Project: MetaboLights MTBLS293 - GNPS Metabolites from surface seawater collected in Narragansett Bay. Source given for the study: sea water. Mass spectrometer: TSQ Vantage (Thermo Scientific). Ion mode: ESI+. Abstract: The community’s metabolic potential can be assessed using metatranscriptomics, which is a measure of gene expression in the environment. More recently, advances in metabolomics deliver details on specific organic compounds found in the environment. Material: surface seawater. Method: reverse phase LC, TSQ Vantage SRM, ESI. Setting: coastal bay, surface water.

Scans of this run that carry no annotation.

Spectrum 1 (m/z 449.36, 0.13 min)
407.8807(100)
430.4564(23)
439.9792(21)
432.4203(16)
407.2763(15)
403.0126(13)
445.3727(11)
424.7177(10)
431.0298(8)
205.0839(7)

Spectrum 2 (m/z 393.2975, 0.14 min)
352.7261(100)
375.9795(54)
347.8555(24)
303.8242(22)
321.2118(21)
218.0990(18)
340.8797(16)
370.7445(15)
373.9634(15)
353.7317(11)

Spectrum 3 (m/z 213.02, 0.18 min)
166.8186(100)
195.1818(85)
171.8453(55)
177.0967(15)
190.9267(10)
185.2120(10)
170.1696(8)
87.9521(7)
175.8804(7)
84.9633(5)

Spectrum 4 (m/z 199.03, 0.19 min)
157.9371(100)
96.9699(28)
83.0258(24)
120.9676(20)
107.0653(17)
110.9884(16)
181.0052(14)
95.0717(14)
99.9425(12)
80.9569(11)

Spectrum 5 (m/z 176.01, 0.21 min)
157.9617(100)
134.9138(18)
133.9040(15)
89.0045(14)
118.1320(10)
144.0118(9)
147.1431(9)
159.0291(6)
86.9927(5)
115.1527(5)

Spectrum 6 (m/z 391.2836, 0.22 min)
148.9872(100)
149.8732(43)
279.8862(36)
166.8472(33)
167.9943(21)
279.1974(20)
260.7959(5)

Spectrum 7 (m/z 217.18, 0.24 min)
198.9924(100)
154.9973(54)
175.9182(52)
173.0230(30)
156.8549(23)
185.2103(22)
127.0281(21)
110.9279(19)
188.9903(16)
176.9306(10)

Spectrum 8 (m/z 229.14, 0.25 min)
211.0325(100)
187.9548(40)
146.8703(25)
129.0123(24)
193.0815(14)
186.8479(13)

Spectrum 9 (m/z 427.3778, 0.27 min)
269.2224(100)
287.0528(69)
129.0222(46)
385.7566(18)
251.0030(7)
269.8580(7)
315.2268(6)

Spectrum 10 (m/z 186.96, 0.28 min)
142.8867(100)
124.9391(98)
169.1330(34)
88.0031(25)
163.8893(18)
154.9785(17)
168.0608(16)
130.0792(11)
166.0522(11)
111.0327(9)

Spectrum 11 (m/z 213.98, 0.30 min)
172.8684(100)
158.0000(61)
196.0191(26)
87.9442(21)
167.9770(14)
197.0916(11)
181.9401(11)
186.1970(9)
170.0101(6)
171.0668(6)

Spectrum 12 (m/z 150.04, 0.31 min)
131.9850(100)
128.8570(28)
133.0385(11)
121.9570(8)
122.9182(7)
87.9297(5)

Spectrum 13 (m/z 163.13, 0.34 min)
120.8792(100)
106.9023(91)
121.8362(70)
144.9969(24)
135.1661(17)
72.9644(12)
100.9728(10)
117.0124(7)
54.9385(6)
139.8908(6)

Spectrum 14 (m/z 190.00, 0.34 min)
148.8223(100)
173.0033(29)
171.9960(19)
168.9172(13)
148.1209(11)
171.1009(11)
145.0132(11)
162.1852(8)
166.9814(7)
177.8726(7)

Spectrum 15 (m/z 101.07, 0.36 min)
73.8902(100)
58.9910(79)
80.0540(18)
72.9184(18)
56.0355(12)

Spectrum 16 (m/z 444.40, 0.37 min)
426.9630(100)
415.9673(26)
425.0845(21)
401.0669(18)
407.2795(13)
397.8249(9)
307.1979(5)

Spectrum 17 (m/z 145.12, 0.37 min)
126.8923(100)
103.8679(42)
72.9007(41)
102.9379(8)
99.0938(7)
128.0777(6)
101.9827(5)
101.0055(4)

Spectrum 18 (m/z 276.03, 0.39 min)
235.0478(100)
229.9427(42)
233.9629(35)
230.8254(14)
219.0928(14)
193.1538(13)
257.3059(9)
249.1271(6)
258.2790(6)
110.8661(5)

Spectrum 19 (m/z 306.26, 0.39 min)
288.9130(100)
145.0516(14)
270.0534(14)
265.0622(12)
217.0279(11)
278.0161(6)
287.8631(5)
232.9518(5)

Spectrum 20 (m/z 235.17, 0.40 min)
179.0754(100)
193.8781(48)
211.9657(12)
192.9103(9)
217.0137(8)
206.9078(7)
189.0221(6)

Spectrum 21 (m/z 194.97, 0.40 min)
177.0853(100)
134.9802(93)
152.9332(54)
162.9868(45)
166.0562(39)
88.9061(33)
167.0440(33)
133.0298(28)
138.0844(19)
159.1044(18)

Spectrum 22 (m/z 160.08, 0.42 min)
142.0040(100)
97.9511(44)
116.0021(37)
116.9511(11)
82.0996(8)
108.9431(8)
103.9954(8)
143.0898(8)
114.9593(7)
86.8751(7)

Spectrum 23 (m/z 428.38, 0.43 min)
270.0382(100)
288.2168(51)
269.0754(48)
392.0290(26)
411.2025(21)
244.9460(20)
129.0729(19)
390.6624(13)
130.0674(13)
387.9316(13)

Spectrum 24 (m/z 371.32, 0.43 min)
129.0451(100)
147.0501(81)
258.9666(76)
241.0252(58)
329.8436(33)
110.9208(28)
354.3071(11)
312.9005(7)
238.8387(6)
121.0644(6)

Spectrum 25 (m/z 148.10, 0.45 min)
129.8912(100)
127.1592(40)
148.0972(29)
105.0654(18)
101.9058(18)
139.0481(15)
72.0472(10)
104.0439(9)
130.9416(8)
103.0404(5)

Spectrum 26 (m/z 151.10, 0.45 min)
130.1014(100)
109.8664(96)
132.9665(86)
88.9189(83)
122.9858(21)
106.8833(21)
138.9095(10)
108.9832(10)
111.0051(7)

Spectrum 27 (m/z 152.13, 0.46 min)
135.0696(100)
133.9524(84)
110.8997(59)
110.0489(51)
125.0514(25)
96.0120(15)
106.9673(13)
123.9855(13)
131.9828(12)
112.0818(11)

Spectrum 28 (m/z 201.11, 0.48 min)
182.9648(100)
128.9491(87)
159.8614(57)
158.9514(15)
110.9812(15)
154.9848(13)
113.9807(11)
140.9579(4)
165.1571(4)

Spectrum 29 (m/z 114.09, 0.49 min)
72.9002(100)
95.9522(35)
68.9710(5)

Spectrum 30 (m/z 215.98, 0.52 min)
174.8057(100)
198.0606(42)
169.8390(20)
127.0546(14)
199.0483(14)
179.0746(11)
129.0250(9)
187.8954(8)
156.9745(8)
162.9711(7)

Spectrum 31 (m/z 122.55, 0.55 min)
102.0264(100)
95.0361(79)
103.9448(68)
104.8941(60)
80.9169(24)
96.0613(18)
92.9883(15)
81.9470(10)
93.9580(4)

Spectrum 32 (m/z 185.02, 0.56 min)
143.9216(100)
167.0920(66)
140.8519(54)
148.9551(13)
168.0694(12)
124.9753(6)
153.0667(6)
107.0658(5)
113.0146(5)
110.8969(4)

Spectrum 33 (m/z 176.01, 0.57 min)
157.8396(100)
154.9977(17)
129.8766(12)
159.0957(11)
117.9961(9)
134.9318(7)
89.0647(6)
164.0967(4)

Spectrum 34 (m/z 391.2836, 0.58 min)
148.9228(100)
149.9147(39)
279.9650(30)
166.9911(25)
279.0974(15)
167.9085(9)
261.7501(8)

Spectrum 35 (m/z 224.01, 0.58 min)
182.9303(100)
164.9499(33)
176.9536(29)
177.9723(27)
200.8199(12)
206.1283(10)
206.9911(8)
205.0974(6)
208.0465(5)

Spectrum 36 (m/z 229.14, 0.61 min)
211.0096(100)
129.0229(27)
146.9404(26)
188.0411(14)
193.1174(12)
186.8625(8)
212.0942(5)

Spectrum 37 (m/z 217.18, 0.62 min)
155.0558(100)
199.0613(99)
170.8399(67)
173.1632(64)
174.9688(54)
175.8958(41)
184.9263(39)
126.9593(28)
73.0066(26)
111.0189(21)

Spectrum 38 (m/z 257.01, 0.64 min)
239.1057(100)
210.8679(83)
215.8968(57)
215.0616(39)
131.0603(34)
238.1891(34)
225.1156(20)
220.9619(20)
212.9212(19)
89.9696(18)

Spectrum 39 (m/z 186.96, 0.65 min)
142.8914(100)
114.9024(70)
124.9520(65)
169.0199(55)
96.9337(39)
166.0444(32)
87.9387(25)
130.1180(22)
163.9507(20)
155.1473(16)

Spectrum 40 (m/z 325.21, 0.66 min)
269.0814(100)
268.0782(26)

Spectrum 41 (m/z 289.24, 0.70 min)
247.8734(100)
271.2304(43)
166.9837(14)
158.8783(13)
265.9049(12)
277.9293(11)
234.8834(11)
242.9730(11)
182.8179(8)
230.8061(8)

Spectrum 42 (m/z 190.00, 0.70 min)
148.9889(100)
172.9287(50)
168.9099(30)
145.0435(28)
146.0483(15)
166.9932(12)
144.0919(11)
100.9176(10)
146.9546(7)
131.1733(5)

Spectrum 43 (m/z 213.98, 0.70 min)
157.9302(100)
172.8992(80)
88.0230(28)
168.8946(16)
171.1043(15)
186.8939(13)
140.9553(11)
170.0718(9)
185.1814(8)
184.1068(6)

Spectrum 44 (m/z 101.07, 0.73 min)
59.8908(100)
82.8930(40)
58.8907(25)
73.9412(23)
73.0995(11)

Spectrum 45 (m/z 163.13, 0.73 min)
106.8581(100)
120.9593(71)
121.8845(70)
88.8754(42)
144.8929(38)
90.9384(38)
72.9691(27)
117.0225(18)
104.9338(10)
139.0540(8)

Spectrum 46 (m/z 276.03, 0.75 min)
234.9666(100)
245.0591(14)
248.0219(12)
234.1259(12)
230.1469(12)
259.2346(12)
203.1266(10)
253.0613(9)
237.8874(8)
198.1631(6)

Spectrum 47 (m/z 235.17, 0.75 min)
179.0675(100)
193.8904(67)
192.9102(11)
211.8455(7)
189.0150(7)
211.1583(5)
216.8837(5)
123.0802(4)

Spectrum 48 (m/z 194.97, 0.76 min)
153.9068(100)
135.0725(15)
177.0566(13)
133.1107(8)
165.9972(8)
137.9745(7)
88.9599(5)
152.9300(4)
163.0874(4)

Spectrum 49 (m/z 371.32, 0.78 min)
259.0032(100)
129.0312(67)
146.8990(62)
240.8434(49)
111.0107(16)
329.6595(13)
330.3429(12)
353.1164(12)
300.9506(9)
251.0758(5)

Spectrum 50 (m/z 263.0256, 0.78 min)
216.9642(100)
245.0644(19)
234.7846(11)

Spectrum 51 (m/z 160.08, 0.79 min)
141.8826(100)
143.1022(49)
98.9572(33)
99.9594(29)
118.9798(28)
115.9123(24)
138.8305(20)
132.0144(20)
97.9676(19)
97.0834(16)

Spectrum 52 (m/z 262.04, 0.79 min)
220.9708(100)
220.0727(62)
219.1927(51)
262.0414(51)
245.1318(26)
216.0425(25)
243.1334(23)
211.1757(14)
233.9991(10)
206.0418(8)

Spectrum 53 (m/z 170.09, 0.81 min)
151.9365(100)
128.9578(38)
123.9761(33)
153.1361(31)
112.1018(23)
143.0511(22)
126.0112(19)
110.9645(14)
98.0229(11)
127.9964(10)

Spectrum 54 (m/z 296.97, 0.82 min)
279.1600(100)
255.7443(97)
251.2246(67)
278.0114(39)
137.0647(28)
225.2373(22)
199.0881(19)
250.0317(12)
156.1974(10)
243.1999(6)

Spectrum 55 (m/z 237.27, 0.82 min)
219.0527(100)
195.9146(57)
191.0057(33)
213.9652(15)
219.9034(12)
181.1102(11)
145.1575(10)
149.1891(9)
201.0582(9)
193.1694(9)

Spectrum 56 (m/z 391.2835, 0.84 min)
148.9814(100)
149.8833(74)
280.7501(60)
151.0119(48)
322.3310(27)
375.2122(18)
349.2932(18)
167.7972(15)
167.0926(12)
302.7904(11)

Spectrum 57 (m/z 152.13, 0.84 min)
134.9689(100)
107.9576(65)
125.0372(37)
110.9280(31)
124.0677(25)
90.0660(18)
109.0445(15)
109.9389(13)
130.9672(13)
96.1091(5)

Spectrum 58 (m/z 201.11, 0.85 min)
182.9672(100)
128.8953(73)
159.9471(60)
168.9911(23)
110.9456(16)
158.8506(10)
155.1518(10)
165.0706(7)
114.0607(6)
188.8093(6)

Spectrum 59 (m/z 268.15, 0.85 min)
226.9621(100)
222.9408(99)
212.1945(64)
225.9741(34)
250.3089(23)
224.2237(21)
134.9826(14)
231.9526(11)
98.8647(11)
244.8185(10)

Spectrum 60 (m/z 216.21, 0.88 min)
174.8733(100)
169.9034(31)
171.2002(21)
198.0719(19)
173.9517(15)
157.9835(12)
160.2013(9)
195.0961(9)
188.9546(8)
172.0477(8)
